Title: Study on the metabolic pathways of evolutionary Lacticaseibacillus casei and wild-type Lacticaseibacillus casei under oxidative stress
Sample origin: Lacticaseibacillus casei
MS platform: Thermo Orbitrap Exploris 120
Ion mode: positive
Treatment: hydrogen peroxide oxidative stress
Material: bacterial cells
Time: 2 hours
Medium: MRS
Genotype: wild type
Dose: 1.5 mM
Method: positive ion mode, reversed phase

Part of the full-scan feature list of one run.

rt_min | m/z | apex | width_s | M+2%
3.64 | 114.091 | 2.5e6 | 3 | -
3.64 | 160.097 | 8.6e6 | 2 | -
3.64 | 443.764 | 2.1e6 | 3 | -
3.64 | 886.522 | 1.9e6 | 3 | -
3.65 | 435.251 | 6.8e6 | 3 | -
3.65 | 357.214 | 6.7e6 | 2 | -
3.65 | 132.102 | 5.1e6 | 8 | -
3.65 | 885.463 | 3.5e6 | 3 | -
3.65 | 603.314 | 3.5e6 | 2 | -
3.65 | 366.202 | 2.9e6 | 4 | -
3.65 | 568.765 | 2.9e6 | 2 | -
3.65 | 518.353 | 8.8e6 | 2 | 5
3.65 | 495.278 | 4.3e6 | 2 | -
3.65 | 629.314 | 3.2e6 | 2 | -
3.65 | 174.112 | 3.2e6 | 2 | -
3.65 | 323.142 | 2.6e6 | 2 | -
3.65 | 617.331 | 2.5e6 | 2 | -
3.66 | 77.046 | 2.8e6 | 1 | -
3.66 | 75.042 | 2.6e6 | 1 | -
3.66 | 70.713 | 2.3e6 | 2 | -
3.66 | 457.264 | 1.3e7 | 3 | -
3.66 | 621.335 | 8.3e6 | 3 | -
3.66 | 413.276 | 2.5e6 | 2 | -
3.66 | 524.344 | 2.2e6 | 3 | -
3.66 | 620.292 | 2.1e6 | 2 | -
3.66 | 322.639 | 2.1e6 | 2 | -
3.66 | 501.268 | 1.9e6 | 2 | -
3.67 | 355.220 | 1.2e7 | 2 | -
3.67 | 557.317 | 1.1e7 | 3 | 7
3.67 | 76.934 | 9.5e6 | 2 | -
3.67 | 336.192 | 7.5e6 | 4 | -
3.67 | 659.340 | 4.6e6 | 2 | -
3.67 | 465.777 | 4.4e6 | 3 | -
3.67 | 357.698 | 4.4e6 | 2 | -
3.67 | 75.042 | 3.9e6 | 1 | -
3.67 | 365.152 | 2.8e6 | 2 | -
3.67 | 415.711 | 2.3e6 | 2 | -
3.67 | 579.299 | 2.3e6 | 2 | -
3.67 | 602.375 | 1.8e6 | 2 | -
3.67 | 349.184 | 4.0e6 | 2 | -
3.67 | 930.547 | 2.7e6 | 3 | -
3.68 | 72.490 | 7.9e6 | 1 | -
3.68 | 70.598 | 2.3e6 | 1 | -
3.68 | 72.602 | 2.1e6 | 1 | -
3.68 | 364.649 | 1.9e6 | 2 | -
3.68 | 752.922 | 1.0e7 | 3 | -
3.68 | 487.791 | 8.2e6 | 3 | -
3.68 | 394.197 | 5.5e6 | 2 | -
3.68 | 227.175 | 3.2e6 | 3 | -
3.68 | 496.304 | 6.5e6 | 3 | -
3.68 | 329.187 | 6.1e6 | 2 | -
3.68 | 70.599 | 4.9e6 | 2 | -
3.68 | 72.602 | 4.7e6 | 2 | -
3.68 | 81.826 | 4.6e6 | 1 | -
3.68 | 451.734 | 4.4e6 | 2 | -
3.68 | 453.344 | 3.8e6 | 2 | -
3.68 | 877.465 | 3.5e6 | 3 | -
3.68 | 902.462 | 3.2e6 | 2 | -
3.68 | 974.574 | 2.8e6 | 3 | -
3.68 | 673.342 | 2.6e6 | 2 | -
3.68 | 601.314 | 2.2e6 | 2 | -
3.68 | 346.156 | 2.1e6 | 2 | -
3.69 | 337.700 | 4.1e6 | 2 | -
3.69 | 539.303 | 3.9e6 | 2 | -
3.69 | 386.662 | 2.1e6 | 3 | -
3.69 | 764.465 | 1.4e7 | 2 | 10
3.69 | 741.388 | 1.3e7 | 2 | 13
3.69 | 562.380 | 9.6e6 | 2 | 7
3.69 | 81.826 | 7.5e6 | 1 | -
3.69 | 371.197 | 6.6e6 | 2 | -
3.69 | 391.249 | 6.3e6 | 2 | -
3.69 | 382.736 | 5.4e6 | 2 | -
3.69 | 380.215 | 3.8e6 | 2 | -
3.69 | 460.734 | 3.5e6 | 2 | -
3.69 | 618.260 | 3.3e6 | 4 | -
3.69 | 387.166 | 3.2e6 | 2 | -
3.69 | 335.223 | 2.6e6 | 3 | -
3.69 | 79.934 | 2.5e6 | 2 | -
3.69 | 521.336 | 2.3e6 | 4 | -
3.70 | 433.245 | 3.0e6 | 4 | -
3.70 | 623.325 | 2.4e6 | 3 | -
3.70 | 405.265 | 2.2e6 | 2 | -
3.70 | 646.401 | 2.8e6 | 2 | -
3.70 | 715.387 | 2.3e6 | 3 | -
3.70 | 86.096 | 1.9e6 | 5 | -
3.71 | 376.223 | 1.1e7 | 3 | -
3.71 | 174.112 | 7.7e6 | 2 | -
3.71 | 442.259 | 3.5e6 | 3 | -
3.71 | 439.291 | 3.2e6 | 6 | -
3.71 | 689.435 | 3.0e6 | 2 | -
3.71 | 371.699 | 1.9e6 | 2 | -
3.71 | 368.169 | 1.9e6 | 2 | -
3.71 | 751.366 | 1.2e7 | 3 | 12
3.71 | 359.713 | 1.0e7 | 2 | -
3.71 | 362.738 | 9.8e6 | 2 | -
3.71 | 77.382 | 8.9e6 | 2 | -
3.71 | 631.819 | 3.9e6 | 2 | -
3.71 | 441.307 | 3.2e6 | 4 | -
3.71 | 77.494 | 2.9e6 | 2 | -
3.71 | 385.267 | 2.7e6 | 2 | -
3.71 | 520.795 | 2.6e6 | 2 | -
3.71 | 75.490 | 2.5e6 | 2 | -
3.71 | 367.168 | 2.4e6 | 2 | -
3.71 | 342.202 | 2.1e6 | 3 | -
3.71 | 350.207 | 1.9e6 | 7 | -
3.72 | 701.393 | 1.4e7 | 2 | 7
3.72 | 401.724 | 1.1e7 | 2 | -
3.72 | 393.211 | 8.2e6 | 2 | -
3.72 | 351.200 | 8.2e6 | 2 | -
3.72 | 376.187 | 6.7e6 | 2 | -
3.72 | 86.718 | 3.5e6 | 1 | -
3.72 | 408.676 | 3.1e6 | 2 | -
3.72 | 371.251 | 2.8e6 | 1 | -
3.72 | 549.760 | 1.9e6 | 2 | -
3.72 | 413.262 | 1.3e7 | 2 | -
3.72 | 404.749 | 9.3e6 | 2 | -
3.72 | 808.492 | 8.9e6 | 2 | 11
3.72 | 785.415 | 7.7e6 | 2 | -
3.72 | 83.060 | 4.4e6 | 48 | -
3.72 | 358.270 | 4.3e6 | 2 | -
3.72 | 542.808 | 3.6e6 | 2 | -
3.72 | 535.304 | 2.9e6 | 3 | -
3.72 | 427.277 | 2.4e6 | 2 | -
3.72 | 318.182 | 1.9e6 | 2 | -
3.73 | 606.406 | 8.2e6 | 2 | -
3.73 | 583.330 | 4.5e6 | 2 | -
3.73 | 489.784 | 3.5e6 | 4 | -
3.73 | 383.246 | 3.3e6 | 2 | -
3.73 | 374.171 | 2.6e6 | 2 | -
3.73 | 690.431 | 2.1e6 | 3 | -
3.73 | 726.475 | 2.1e6 | 2 | -
3.73 | 557.818 | 1.8e6 | 5 | -
3.73 | 687.333 | 1.1e7 | 2 | -
3.73 | 316.129 | 3.9e6 | 2 | -
3.73 | 323.188 | 2.0e6 | 2 | -
3.74 | 645.369 | 1.3e7 | 2 | 8
3.74 | 407.280 | 2.9e6 | 2 | -
3.74 | 568.298 | 2.4e6 | 2 | -
3.74 | 667.351 | 2.2e6 | 2 | -
3.74 | 460.311 | 2.1e6 | 3 | -
3.74 | 472.785 | 2.0e6 | 3 | -
3.74 | 491.284 | 1.9e6 | 3 | -
3.74 | 381.726 | 1.2e7 | 2 | -
3.74 | 384.751 | 1.2e7 | 2 | -
3.74 | 426.762 | 9.7e6 | 2 | -
3.74 | 373.213 | 8.3e6 | 2 | -
3.74 | 82.274 | 6.1e6 | 2 | -
3.74 | 464.272 | 6.0e6 | 3 | -
3.74 | 314.179 | 3.4e6 | 3 | -
3.74 | 572.275 | 2.5e6 | 2 | -
3.74 | 389.182 | 2.3e6 | 2 | -
3.74 | 84.268 | 2.2e6 | 2 | -
3.74 | 390.182 | 1.9e6 | 1 | -
3.74 | 431.191 | 1.9e6 | 2 | -
3.75 | 423.737 | 9.0e6 | 2 | -
3.75 | 745.420 | 8.1e6 | 2 | -
3.75 | 852.518 | 5.7e6 | 2 | -
3.75 | 564.821 | 5.2e6 | 3 | -
3.75 | 829.441 | 5.1e6 | 2 | -
3.75 | 204.123 | 3.1e6 | 3 | -
3.75 | 556.307 | 3.0e6 | 3 | -
3.75 | 814.456 | 2.5e6 | 2 | -
3.75 | 91.610 | 2.4e6 | 2 | -
3.75 | 82.386 | 2.0e6 | 2 | -
3.75 | 627.351 | 1.0e7 | 3 | -
3.75 | 415.224 | 9.5e6 | 2 | -
3.75 | 407.731 | 8.6e6 | 2 | -
3.75 | 494.799 | 4.7e6 | 3 | -
3.75 | 432.193 | 2.8e6 | 1 | -
3.75 | 598.874 | 2.3e6 | 1 | -
3.75 | 573.277 | 2.2e6 | 3 | -
3.75 | 395.743 | 2.2e6 | 2 | -
3.75 | 449.291 | 2.0e6 | 2 | -
3.75 | 571.772 | 1.9e6 | 3 | -
3.75 | 486.285 | 1.1e7 | 3 | -
3.75 | 586.834 | 7.6e6 | 3 | -
3.75 | 579.330 | 3.4e6 | 4 | -
3.75 | 595.290 | 2.5e6 | 2 | -
3.75 | 436.278 | 2.0e6 | 2 | -
3.76 | 650.433 | 6.7e6 | 2 | -
3.76 | 395.226 | 6.5e6 | 2 | -
3.76 | 318.673 | 4.7e6 | 2 | -
3.76 | 578.322 | 4.5e6 | 3 | -
3.76 | 245.186 | 4.3e6 | 3 | -
3.76 | 353.715 | 3.2e6 | 2 | -
3.76 | 692.350 | 2.7e6 | 2 | -
3.76 | 525.827 | 2.5e6 | 3 | -
3.76 | 303.191 | 2.2e6 | 2 | -
3.76 | 129.091 | 2.1e6 | 2 | -
3.76 | 734.454 | 2.1e6 | 2 | -
3.76 | 601.844 | 2.1e6 | 3 | -
3.76 | 345.201 | 1.0e7 | 2 | -
3.76 | 689.396 | 9.7e6 | 2 | -
3.76 | 593.786 | 3.2e6 | 3 | -
3.76 | 87.166 | 2.2e6 | 2 | -
3.76 | 429.293 | 2.1e6 | 2 | -
3.76 | 711.378 | 2.0e6 | 3 | -
3.77 | 457.289 | 1.4e7 | 2 | -
3.77 | 445.750 | 1.0e7 | 2 | -
3.77 | 406.764 | 9.7e6 | 2 | -
3.77 | 403.740 | 8.9e6 | 2 | -
3.77 | 851.485 | 8.3e6 | 2 | -
3.77 | 812.523 | 8.2e6 | 2 | 21
3.77 | 516.812 | 7.9e6 | 2 | -
3.77 | 789.446 | 5.5e6 | 2 | -
3.77 | 437.237 | 5.1e6 | 2 | -
3.77 | 587.335 | 4.5e6 | 3 | -
3.77 | 496.277 | 3.7e6 | 2 | -
3.77 | 873.467 | 3.4e6 | 2 | -
3.77 | 896.544 | 3.4e6 | 2 | -
3.77 | 449.278 | 2.9e6 | 1 | -
3.77 | 471.305 | 1.9e6 | 1 | -
3.77 | 608.847 | 1.1e7 | 2 | -
3.77 | 600.333 | 5.1e6 | 3 | -
3.77 | 525.325 | 4.8e6 | 2 | -
3.77 | 616.301 | 4.3e6 | 2 | -
3.77 | 617.303 | 3.8e6 | 2 | -
3.77 | 615.799 | 3.4e6 | 2 | -
3.77 | 504.338 | 2.5e6 | 3 | -
3.78 | 194.081 | 7.7e6 | 2 | -
3.78 | 166.086 | 1.9e6 | 3 | -
3.78 | 649.402 | 1.1e7 | 2 | -
3.78 | 375.728 | 6.0e6 | 2 | -
3.78 | 470.789 | 5.0e6 | 1 | -
3.78 | 638.315 | 4.1e6 | 2 | -
3.78 | 671.382 | 3.7e6 | 2 | -
3.78 | 265.097 | 3.7e6 | 2 | -
3.78 | 517.312 | 3.6e6 | 2 | -
3.78 | 209.128 | 2.2e6 | 3 | -
3.78 | 653.339 | 2.1e6 | 3 | -
3.79 | 750.448 | 1.4e7 | 2 | -
3.79 | 325.204 | 1.3e7 | 2 | -
3.79 | 538.825 | 1.2e7 | 2 | -
3.79 | 630.861 | 1.1e7 | 3 | -
3.79 | 513.287 | 1.1e7 | 3 | -
3.79 | 479.302 | 1.0e7 | 2 | -
3.79 | 547.337 | 8.1e6 | 3 | -
3.79 | 425.753 | 6.7e6 | 2 | -
3.79 | 811.490 | 6.5e6 | 2 | -
3.79 | 622.350 | 6.5e6 | 3 | -
3.79 | 70.375 | 6.2e6 | 1 | -
3.79 | 428.778 | 6.2e6 | 2 | -
3.79 | 733.422 | 5.4e6 | 3 | -
3.79 | 856.548 | 5.1e6 | 2 | -
3.79 | 417.239 | 4.6e6 | 2 | -
3.79 | 895.511 | 4.4e6 | 2 | -
3.79 | 694.459 | 4.3e6 | 2 | -
3.79 | 333.717 | 3.4e6 | 2 | -
3.79 | 833.472 | 3.3e6 | 2 | -
3.79 | 630.330 | 2.4e6 | 3 | -
3.79 | 451.307 | 2.4e6 | 2 | -
3.79 | 667.884 | 2.0e6 | 6 | -
3.79 | 778.481 | 2.0e6 | 2 | -
3.79 | 917.492 | 1.9e6 | 1 | -
3.79 | 467.763 | 7.6e6 | 2 | -
3.79 | 459.250 | 4.1e6 | 2 | -
3.79 | 473.275 | 3.5e6 | 2 | -
3.79 | 637.812 | 3.0e6 | 2 | 74
3.79 | 645.870 | 2.3e6 | 5 | -
3.79 | 284.139 | 1.8e6 | 2 | -
3.80 | 659.826 | 3.6e6 | 2 | 76
3.80 | 639.316 | 3.4e6 | 3 | -
3.80 | 72.322 | 2.2e6 | 1 | -
3.80 | 243.113 | 1.9e6 | 1 | -
3.80 | 70.375 | 9.1e6 | 2 | -
3.80 | 644.359 | 7.0e6 | 3 | -
3.80 | 70.430 | 5.9e6 | 3 | -
3.80 | 72.820 | 5.8e6 | 1 | -
3.80 | 660.328 | 4.9e6 | 2 | -
3.80 | 71.320 | 4.1e6 | 2 | -
3.80 | 635.383 | 3.9e6 | 3 | -
3.80 | 72.266 | 3.8e6 | 3 | -
3.80 | 71.376 | 2.6e6 | 3 | -
3.80 | 70.486 | 2.2e6 | 3 | -
3.80 | 99.512 | 1.8e6 | 10 | -
3.81 | 355.730 | 8.2e6 | 2 | -
3.81 | 501.316 | 7.6e6 | 1 | -
3.81 | 364.243 | 4.5e6 | 2 | -
3.81 | 450.791 | 3.7e6 | 2 | -
3.81 | 738.485 | 3.2e6 | 2 | -
3.81 | 855.516 | 2.9e6 | 2 | -
3.81 | 571.828 | 2.0e6 | 3 | -
3.81 | 939.537 | 1.8e6 | 2 | -
3.81 | 652.874 | 1.2e7 | 3 | -
3.81 | 560.838 | 1.2e7 | 3 | -
3.81 | 397.741 | 1.1e7 | 2 | -
3.81 | 569.351 | 9.6e6 | 3 | -
3.81 | 794.475 | 8.6e6 | 2 | -
3.81 | 459.305 | 7.5e6 | 2 | -
3.81 | 956.564 | 6.8e6 | 2 | 20
3.81 | 693.429 | 6.2e6 | 2 | -
3.81 | 687.427 | 5.3e6 | 1 | -
3.81 | 447.766 | 4.8e6 | 2 | -
3.81 | 489.777 | 4.7e6 | 3 | -
3.81 | 430.244 | 4.1e6 | 2 | -
3.81 | 439.253 | 3.9e6 | 3 | -
3.81 | 661.329 | 3.7e6 | 3 | -
3.81 | 74.768 | 3.1e6 | 3 | -
3.81 | 548.364 | 2.8e6 | 3 | -
3.81 | 481.263 | 2.4e6 | 2 | -
3.81 | 764.400 | 2.0e6 | 3 | -
3.81 | 674.887 | 1.3e7 | 3 | -
3.81 | 821.440 | 1.3e7 | 2 | 13
3.81 | 591.364 | 1.3e7 | 3 | -
3.81 | 75.266 | 6.7e6 | 2 | -
3.81 | 74.712 | 4.4e6 | 3 | -
3.81 | 73.766 | 4.2e6 | 3 | -
3.81 | 682.341 | 4.0e6 | 3 | -
3.81 | 777.448 | 3.2e6 | 2 | -
3.81 | 681.839 | 2.8e6 | 3 | -
3.81 | 73.822 | 2.7e6 | 3 | -
3.81 | 715.409 | 2.6e6 | 2 | -
3.81 | 72.932 | 2.4e6 | 2 | -
3.82 | 666.373 | 7.1e6 | 2 | -
3.82 | 72.876 | 5.6e6 | 3 | -
3.82 | 437.257 | 2.3e6 | 3 | -
3.82 | 311.139 | 2.3e6 | 3 | -
3.82 | 687.920 | 2.2e6 | 3 | -
3.82 | 696.900 | 1.4e7 | 3 | -
3.82 | 481.318 | 5.7e6 | 2 | -
3.82 | 523.328 | 4.9e6 | 1 | -
3.82 | 593.842 | 3.4e6 | 2 | -
3.82 | 469.779 | 3.3e6 | 2 | -
3.82 | 763.899 | 2.5e6 | 4 | -
3.82 | 648.716 | 1.9e6 | 1 | -
3.83 | 754.480 | 1.4e7 | 2 | 10
3.83 | 377.743 | 1.2e7 | 2 | -
3.83 | 451.933 | 8.7e6 | 3 | -
3.83 | 75.266 | 8.4e6 | 2 | -
3.83 | 591.866 | 7.9e6 | 3 | -
3.83 | 75.322 | 6.3e6 | 3 | -
3.83 | 916.568 | 6.1e6 | 2 | -
3.83 | 688.386 | 5.4e6 | 3 | -
3.83 | 838.500 | 4.8e6 | 3 | -
3.83 | 208.097 | 4.7e6 | 2 | -
3.83 | 77.158 | 3.9e6 | 3 | -
3.83 | 76.212 | 3.9e6 | 3 | -
3.83 | 511.790 | 3.4e6 | 2 | -
3.83 | 472.804 | 2.9e6 | 1 | -
3.83 | 703.851 | 2.8e6 | 1 | -
3.83 | 76.268 | 2.6e6 | 3 | -
3.83 | 720.415 | 2.6e6 | 2 | -
3.83 | 75.378 | 2.5e6 | 2 | -
3.83 | 77.214 | 2.5e6 | 3 | -
3.83 | 503.276 | 2.5e6 | 2 | -
3.83 | 411.240 | 1.3e7 | 3 | -
3.83 | 419.754 | 1.0e7 | 2 | -
3.83 | 138.055 | 7.6e6 | 2 | -
3.83 | 386.257 | 6.6e6 | 3 | -
3.83 | 614.303 | 4.7e6 | 2 | -
3.83 | 710.399 | 4.5e6 | 3 | -
3.83 | 705.355 | 3.4e6 | 3 | -
3.83 | 592.391 | 3.2e6 | 3 | -
3.83 | 643.848 | 3.0e6 | 3 | -
3.83 | 737.454 | 2.8e6 | 2 | -
3.83 | 213.160 | 2.6e6 | 2 | -
3.83 | 461.265 | 2.4e6 | 2 | -
3.83 | 696.371 | 2.2e6 | 1 | -
3.83 | 457.943 | 2.1e6 | 3 | -
3.84 | 120.044 | 4.2e6 | 2 | -
3.84 | 726.367 | 3.2e6 | 3 | -
3.84 | 615.855 | 2.6e6 | 3 | -
3.84 | 78.714 | 2.3e6 | 3 | -
3.84 | 77.824 | 2.2e6 | 2 | -
3.84 | 647.708 | 2.0e6 | 3 | -
3.84 | 718.913 | 1.3e7 | 2 | -
3.84 | 77.712 | 7.3e6 | 2 | -
3.84 | 77.768 | 4.8e6 | 2 | -
3.84 | 452.267 | 4.4e6 | 3 | -
3.84 | 503.331 | 4.2e6 | 1 | -
3.84 | 79.604 | 4.1e6 | 3 | -
3.84 | 78.658 | 3.3e6 | 3 | -
3.84 | 960.595 | 2.6e6 | 2 | -
3.84 | 79.660 | 2.6e6 | 3 | -
3.84 | 727.870 | 2.3e6 | 3 | -
3.84 | 533.802 | 2.2e6 | 2 | -
3.85 | 433.254 | 1.0e7 | 2 | -
3.85 | 441.767 | 7.6e6 | 2 | -
3.85 | 531.827 | 7.5e6 | 2 | -
3.85 | 732.412 | 5.2e6 | 2 | -
3.85 | 472.618 | 5.0e6 | 3 | -
3.85 | 487.628 | 4.1e6 | 1 | -
3.85 | 710.900 | 4.0e6 | 2 | -
3.85 | 457.608 | 3.6e6 | 3 | -
3.85 | 477.959 | 3.1e6 | 3 | -
3.85 | 678.066 | 2.9e6 | 1 | -
3.85 | 824.485 | 2.1e6 | 4 | -
3.85 | 279.170 | 2.1e6 | 2 | -
3.85 | 725.865 | 1.9e6 | 2 | -
3.85 | 486.959 | 1.2e7 | 2 | -
3.85 | 391.243 | 1.1e7 | 2 | -
3.85 | 399.757 | 1.1e7 | 2 | -
3.85 | 740.926 | 1.0e7 | 3 | -
3.85 | 408.270 | 8.0e6 | 2 | -
3.85 | 798.506 | 6.9e6 | 2 | -
3.85 | 492.634 | 6.0e6 | 3 | -
3.85 | 80.158 | 5.6e6 | 3 | -
3.85 | 80.214 | 4.0e6 | 3 | -
3.85 | 498.644 | 3.5e6 | 3 | -
3.85 | 82.050 | 3.5e6 | 3 | -
